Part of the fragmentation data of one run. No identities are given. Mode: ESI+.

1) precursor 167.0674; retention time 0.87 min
<mz_array>167.066 84.959 105.032 161.973 130.962 148.962 120.980</mz_array>
<intensity_array>100 29 26 24 21 21 20</intensity_array>

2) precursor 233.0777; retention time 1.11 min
<mz_array>233.075 207.062 213.930 146.041 108.022 189.038 215.968 171.075 147.118 149.057 151.067 189.188</mz_array>
<intensity_array>100 33 31 30 29 28 27 19 18 16 15 13</intensity_array>

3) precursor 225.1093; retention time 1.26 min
<mz_array>225.108 178.984 129.100 101.060 207.102 116.003 157.081 121.103 165.055 178.010 217.055 180.129</mz_array>
<intensity_array>100 25 22 22 21 20 20 19 18 17 16 13</intensity_array>

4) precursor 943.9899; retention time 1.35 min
<mz_array>943.992 175.036 848.860 448.927 265.095 267.155 707.724 782.082 697.094 263.780 844.104 726.103</mz_array>
<intensity_array>100 30 22 19 18 17 17 14 12 11 11 9</intensity_array>

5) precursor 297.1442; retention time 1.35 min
<mz_array>297.146 235.890 231.212 183.100 215.172 199.977 263.916 293.993 295.132 83.052 207.140 273.158 275.153 282.924 130.089 273.020 191.086 262.782</mz_array>
<intensity_array>100 27 19 16 16 15 13 13 12 12 12 12 12 12 11 9 8 6</intensity_array>

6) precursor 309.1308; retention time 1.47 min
<mz_array>309.135 217.079 165.951 199.107 117.093 220.090 184.098 231.963 301.982 175.133 273.184 194.120 296.128 307.318 155.093</mz_array>
<intensity_array>100 32 25 24 21 21 20 19 16 15 14 14 14 8 5</intensity_array>

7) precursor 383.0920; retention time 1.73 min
<mz_array>383.096 304.924 129.102 201.068 242.115 381.172 247.032 301.087 304.201 346.401 211.096 343.667 195.062 181.052 359.106 353.973 217.019 185.042 203.086 347.020 115.076 183.097 220.155 223.049 248.028 369.375 185.064 258.144 331.215 221.042 300.144 303.070 308.051 108.080 335.144 193.092</mz_array>
<intensity_array>100 36 25 22 22 22 21 20 20 19 19 19 18 17 17 16 16 15 15 15 14 14 14 14 14 14 14 14 14 13 13 13 13 12 12 11</intensity_array>

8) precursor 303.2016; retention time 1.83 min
<mz_array>303.205 285.186 158.096 175.128 226.887 275.107 205.141 240.145 113.060 143.117 230.081 237.182 269.177 275.202 299.934 287.045 125.131 216.126 259.018 261.167 288.045 290.083 260.106 268.171 177.084 220.016 264.062 286.179 113.130 178.015 256.065 226.144 288.089 245.099 260.932 301.173</mz_array>
<intensity_array>100 36 29 29 25 25 23 23 22 22 22 22 22 22 22 21 19 19 19 19 19 19 17 17 16 16 16 16 15 15 15 14 13 12 12 11</intensity_array>

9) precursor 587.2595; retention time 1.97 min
<mz_array>587.261 313.112 373.108 201.062 329.114 450.685 501.190 450.187 281.134 260.099 297.141 313.176 183.048 268.097 269.084 313.229 451.189 215.035 286.110 251.060 258.067 331.098 397.094 501.243 275.158 297.107 304.101 183.019 184.052 416.118 203.041 279.079 284.070 299.127 310.109 459.178</mz_array>
<intensity_array>100 62 58 34 31 31 30 29 26 24 23 23 22 22 22 22 22 21 21 21 21 19 19 19 19 19 19 18 18 18 18 18 17 17 17 17</intensity_array>

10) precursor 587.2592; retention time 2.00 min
<mz_array>313.111 587.260 329.112 311.164 258.073 371.111 297.138 415.115 450.189 459.178 443.191 201.056 261.060 160.022 219.064 258.048 304.114 309.132 314.116 432.170 243.062 268.096 354.100 434.164 167.015 501.184 240.061 225.045 199.034 215.032 294.181 311.101 451.195 251.081 276.157 277.075</mz_array>
<intensity_array>100 98 40 33 33 32 30 30 27 25 25 24 22 21 20 19 18 18 17 17 17 17 17 17 16 16 16 15 15 15 15 15 15 14 14 14</intensity_array>

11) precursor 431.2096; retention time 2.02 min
<mz_array>257.149 130.049 275.157 201.053 233.081 185.034 223.091 221.048 297.177 210.082 131.056 311.115 173.128 275.000 228.094 258.153 327.139 173.055 231.057 429.273 214.072 269.082 203.031 128.111 166.014 240.120 245.045 309.125 268.095 319.120 331.106 414.037 147.079 203.081 270.102 231.866</mz_array>
<intensity_array>100 29 28 27 25 24 21 20 20 19 16 16 16 16 15 14 14 14 14 14 13 13 13 12 12 12 12 12 12 12 12 12 11 11 11 11</intensity_array>

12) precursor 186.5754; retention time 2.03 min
<mz_array>166.063 175.066 111.046 142.122 115.113 99.075 169.088 174.091 83.077 155.885 182.004 155.975</mz_array>
<intensity_array>100 90 57 43 39 32 30 30 29 21 18 16</intensity_array>

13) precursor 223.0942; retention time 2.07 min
<mz_array>223.097 166.075 192.037 200.969 207.099 155.980 107.085 135.076</mz_array>
<intensity_array>100 42 34 22 22 21 19 11</intensity_array>

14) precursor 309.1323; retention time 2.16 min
<mz_array>309.133 283.064 191.127 272.884 286.930 230.105 234.115 222.083 243.076 299.096 265.160 300.123 291.081 234.161 270.911 291.149 279.091 280.767 285.108 193.004 224.100 307.154 293.007 234.070</mz_array>
<intensity_array>100 28 27 27 27 26 26 23 23 22 22 21 19 18 18 18 17 17 17 16 16 16 16 12</intensity_array>

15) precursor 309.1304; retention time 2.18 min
<mz_array>309.131 287.021 85.067 156.069 301.065 273.111 275.113 291.247 109.099 266.156 137.054 307.188 227.177 287.895 307.099 283.036 283.055 195.087 221.175 250.024 283.047</mz_array>
<intensity_array>100 24 23 21 21 20 19 18 17 17 16 16 15 15 14 13 13 12 12 10 9</intensity_array>

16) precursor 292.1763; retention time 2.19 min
<mz_array>179.049 178.073 162.021 178.105 185.082 116.012 168.056 105.029 132.067 87.039 240.058 219.092 275.083 290.150 145.039 207.050 274.165 121.026 129.086 180.056 190.962 85.016 179.021 227.132 247.091 264.910 100.087 255.154 186.146 245.148 217.031 277.197 115.116 272.917 247.129 178.124</mz_array>
<intensity_array>100 42 35 23 23 20 20 20 20 19 19 19 19 18 17 17 16 15 15 15 15 14 14 14 14 13 13 12 11 11 11 10 10 10 8 5</intensity_array>

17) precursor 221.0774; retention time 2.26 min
<mz_array>221.075 105.038 205.115 138.059 193.131 147.039</mz_array>
<intensity_array>100 31 22 21 20 19</intensity_array>

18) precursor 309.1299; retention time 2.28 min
<mz_array>309.130 185.081 169.104 148.110 239.075 111.076 276.055 165.995 169.044 267.051 120.079 227.031 210.033 227.998 259.068 287.970 291.114 115.037 231.039 263.079 217.143 260.064 291.033 258.996 178.068 77.057 182.994 307.150 124.050 153.052 234.988 244.120 301.004 277.055 300.037 170.994</mz_array>
<intensity_array>100 29 18 15 14 14 14 13 13 13 13 13 12 12 12 12 12 11 11 11 11 11 11 10 10 10 10 10 9 9 9 9 9 9 9 8</intensity_array>

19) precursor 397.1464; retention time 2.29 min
<mz_array>139.051 335.134 234.061 310.103 211.085 307.119 347.109 185.077 253.183 315.058 331.105 395.179 177.129 223.111 302.093 350.195 354.146 109.099 167.050 199.133 261.054 295.070 318.037 305.063 334.181 337.109 184.066 226.051 243.126 306.083 334.984 379.157 383.669 393.222 213.124 261.028</mz_array>
<intensity_array>100 74 64 64 62 62 62 57 57 57 57 57 55 55 55 55 55 53 53 53 53 53 53 51 51 51 49 49 49 49 49 49 49 49 47 47</intensity_array>

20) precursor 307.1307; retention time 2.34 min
<mz_array>307.134 162.023 179.049 291.071 127.078 146.062 186.097 214.090 235.058 254.999 285.946 290.080 305.175 162.093 280.063 193.081 272.125 289.124 91.035 116.014 223.087 179.104 214.037 236.986 245.130 261.148 181.041 290.130 291.244 144.007 163.024 264.907</mz_array>
<intensity_array>100 45 43 31 29 27 26 26 26 26 26 26 26 25 25 23 21 21 20 20 20 19 19 17 17 17 16 16 15 14 10 9</intensity_array>

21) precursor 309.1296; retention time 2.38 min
<mz_array>309.129 208.156 249.112 307.153 263.124 141.068 244.168 267.070 301.101 215.135 276.844 117.095 183.100 266.989 291.121 188.092 246.151 292.183 243.126 251.128 261.154 245.133 242.965</mz_array>
<intensity_array>100 21 17 17 16 15 15 15 14 14 14 13 13 13 13 11 10 10 9 9 9 8 7</intensity_array>

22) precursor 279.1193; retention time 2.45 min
<mz_array>279.120 225.019 272.079 113.055 258.092 149.021 191.072 139.053 223.022 251.933 260.080 245.042 164.020 243.129 163.070 164.985 225.087 277.029 175.112</mz_array>
<intensity_array>100 20 18 15 15 14 14 14 14 14 14 13 13 11 10 10 10 8 7</intensity_array>

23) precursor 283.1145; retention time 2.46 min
<mz_array>283.116 281.138 259.153 193.120 205.087 265.142 137.057 217.125 267.050 243.061 215.064 267.080 281.096 224.902 266.143 274.073 277.039 116.078 139.074 200.041 209.076 225.091 271.052 209.015 249.080 267.125 268.060 161.012 280.277 209.116 239.124 213.016 264.123 280.780</mz_array>
<intensity_array>100 8 8 7 6 6 6 6 6 6 5 5 5 5 5 5 5 5 5 5 5 5 5 5 4 4 4 4 4 3 3 3 3 3</intensity_array>

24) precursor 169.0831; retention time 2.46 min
<mz_array>169.082 137.032 159.037 125.093 151.989 83.082 151.075 150.012 85.100</mz_array>
<intensity_array>100 27 25 24 20 17 15 13 11</intensity_array>

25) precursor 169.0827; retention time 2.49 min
<mz_array>169.084 92.901 153.087 158.066 159.069 111.009 151.082 118.916 92.982 166.115</mz_array>
<intensity_array>100 23 22 21 20 19 15 14 12 4</intensity_array>

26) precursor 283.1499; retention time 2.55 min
<mz_array>283.153 251.087 275.093 166.062 197.057 260.093 98.980 236.131 203.024 263.127 225.180 268.083 171.068 260.832 281.129 281.208 115.090 161.012 209.116 217.125 242.081 227.079 265.176 267.174 188.119 199.116 206.023 213.065 207.099 245.061 265.143 158.996 182.061 272.076 159.082 266.150</mz_array>
<intensity_array>100 38 22 21 20 17 16 16 15 15 15 15 14 14 14 14 14 13 13 12 12 12 12 11 11 11 11 11 10 10 10 10 10 10 9 9</intensity_array>

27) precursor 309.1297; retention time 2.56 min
<mz_array>309.131 266.907 193.153 267.057 255.040 266.078 220.028 290.891 206.066 258.951 262.095 145.053 152.026 264.149 195.034 199.127 83.064 307.154 291.190 293.174 307.178 248.908 292.094 193.098</mz_array>
<intensity_array>100 24 22 22 20 20 19 19 18 18 18 17 16 16 15 15 14 14 13 13 13 12 10 4</intensity_array>

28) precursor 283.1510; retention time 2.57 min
<mz_array>283.149 115.088 267.132 202.092 268.028 209.076 123.078 193.056 203.033 172.134 265.136 269.046 207.099 244.021 183.178 255.059 158.994 176.012 243.098 223.078 171.078 176.978 281.128 249.115 263.903 158.094 261.057 225.073</mz_array>
<intensity_array>100 27 18 15 15 15 14 14 14 13 13 13 12 12 11 11 11 11 10 9 9 9 9 8 8 7 7 5</intensity_array>

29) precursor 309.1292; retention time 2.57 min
<mz_array>309.126 269.046 293.133 290.076 212.032 267.093 289.171 115.110 116.074 214.936 298.136 218.159 220.137 263.056 199.065 263.101 169.044 307.150 195.043</mz_array>
<intensity_array>100 26 21 20 17 17 17 17 16 15 15 15 15 15 14 12 10 9 9</intensity_array>

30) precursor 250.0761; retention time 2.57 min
<mz_array>177.041 107.046 107.062 193.060 105.034 213.048 237.087 184.055 210.079 133.051 194.044 203.055 97.015 171.002 201.007 98.976 203.021 221.051 241.072 183.000 200.983 219.016 233.081 155.103 171.104 194.018 204.087 207.019 97.030 221.087 115.035 145.041 195.020</mz_array>
<intensity_array>100 96 82 82 80 73 73 69 67 64 62 62 60 60 60 58 56 56 56 53 53 51 51 49 49 49 49 49 47 47 44 44 44</intensity_array>

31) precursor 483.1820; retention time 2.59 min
<mz_array>483.183 227.046 327.125 481.165 202.035 464.713 317.103 382.900 429.223 140.041 466.299 480.193 184.073 156.107 481.199 233.044 481.275 225.108 310.910 137.055 193.067 279.141 481.155 217.146 261.109 269.082 336.042 379.192 463.232 159.137 235.031 318.143 265.088 356.063 367.109 481.184</mz_array>
<intensity_array>100 11 11 9 8 8 8 8 8 7 7 7 7 7 7 6 6 6 6 6 6 6 6 5 5 5 5 5 5 5 5 5 5 5 5 5</intensity_array>

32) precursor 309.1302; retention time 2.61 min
<mz_array>309.131 281.030 286.039 120.061 210.111 272.135 250.081 245.111 251.083 273.187 198.930 243.906 151.079 224.037 267.923 307.151 275.172 131.044 265.101 284.107 291.213 119.902 154.987 116.018 248.094 271.045 284.023 304.667 307.119 291.115 307.073</mz_array>
<intensity_array>100 27 24 22 22 20 19 18 18 17 17 16 15 15 15 15 14 13 13 13 13 12 12 12 11 11 11 11 9 8 7</intensity_array>

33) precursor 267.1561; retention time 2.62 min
<mz_array>267.155 249.150 165.131 197.008 183.099 225.046 229.043 150.063 231.143 249.052 249.822 251.149 252.031 191.121 264.871 171.200 249.209 194.020 229.100 231.827 230.135 249.108</mz_array>
<intensity_array>100 19 15 15 12 12 12 11 11 11 10 10 10 9 9 9 9 8 7 7 5 5</intensity_array>

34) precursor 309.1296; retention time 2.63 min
<mz_array>309.131 286.022 248.088 307.114 246.919 291.013 302.131 164.017 237.148 181.004 182.050 197.086 268.021 131.976 216.073 263.048 201.023 243.032 274.063 293.218 212.037 293.031 137.062 224.040 247.129 255.135 282.043 307.227 205.112 237.102 254.897 263.011 193.004 205.015 281.027 292.118</mz_array>
<intensity_array>100 30 26 25 21 21 20 19 19 17 17 17 17 16 16 16 15 15 15 15 14 14 14 14 14 14 14 14 13 13 13 13 12 12 12 12</intensity_array>

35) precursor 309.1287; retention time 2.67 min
<mz_array>309.131 267.145 234.091 223.061 152.038 220.046 307.149 181.048 198.080 247.035 237.029 288.941 278.124 219.057 227.007 275.159 177.065 180.113 292.152 117.089 225.106 237.136 270.043 307.087 281.281 294.198 252.100 261.074 139.046 245.005 268.038 293.007 307.115 190.027 181.017 232.067</mz_array>
<intensity_array>100 24 22 19 19 18 18 16 16 16 14 14 13 13 13 13 12 12 11 10 10 10 10 10 10 10 9 9 9 9 9 9 9 8 8 8</intensity_array>

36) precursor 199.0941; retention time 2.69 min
<mz_array>199.095 99.046 180.070 157.969 141.087</mz_array>
<intensity_array>100 28 14 12 10</intensity_array>

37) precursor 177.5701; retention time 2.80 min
<mz_array>111.081 126.052 166.061 126.003 125.048 157.053 159.042 160.030 140.001 95.102 93.070 145.099 148.052 101.938 148.965 158.016 124.004 141.987 142.018 160.005 141.030 141.957 111.053 113.087 131.999 156.976 174.099 139.016 133.097 161.027</mz_array>
<intensity_array>100 26 20 20 19 19 19 19 16 15 15 14 14 13 13 13 11 11 11 11 11 11 10 10 10 10 10 7 6 6</intensity_array>

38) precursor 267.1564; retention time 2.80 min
<mz_array>267.156 218.062 205.044 258.041 203.033 249.113 249.156 237.025 111.078 225.037 108.062 185.121 189.035 209.078 251.181</mz_array>
<intensity_array>100 15 13 12 11 11 11 10 9 9 8 8 8 8 7</intensity_array>

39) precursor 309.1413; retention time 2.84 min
<mz_array>307.172 177.060 307.151 233.982 240.071 110.077 275.086 171.067 193.078 273.046 280.250 117.060 191.086 193.123 245.151 247.107 211.137 211.108 241.110 291.159 221.087 293.181 123.120 169.122 262.107 292.053 241.084 291.193 293.051 165.111</mz_array>
<intensity_array>100 93 80 70 70 68 68 64 64 64 64 61 61 61 59 59 57 52 52 52 50 48 45 41 41 39 34 34 34 30</intensity_array>

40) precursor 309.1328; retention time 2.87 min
<mz_array>309.131 307.150 181.050 237.035 219.016 123.043 182.051 293.139 237.124 286.074 211.171 166.095 185.126 230.005 259.079 261.045 273.059 286.047 153.027 293.011 201.037 278.054 109.028 159.069 162.022 247.032 254.030 179.024 246.150 284.080 291.142 290.222 303.080 229.070 151.075 202.027</mz_array>
<intensity_array>100 50 33 30 25 23 22 22 18 18 17 16 15 15 15 15 15 15 14 14 13 13 13 13 13 13 13 12 12 12 12 11 11 10 9 9</intensity_array>

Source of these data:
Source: Homo sapiens
Acquired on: maXis
Preparation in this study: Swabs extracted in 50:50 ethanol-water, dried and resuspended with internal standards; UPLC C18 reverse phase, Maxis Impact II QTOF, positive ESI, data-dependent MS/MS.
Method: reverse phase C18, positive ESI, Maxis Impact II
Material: skin swab, armpit
Title: Lululemon clothes study
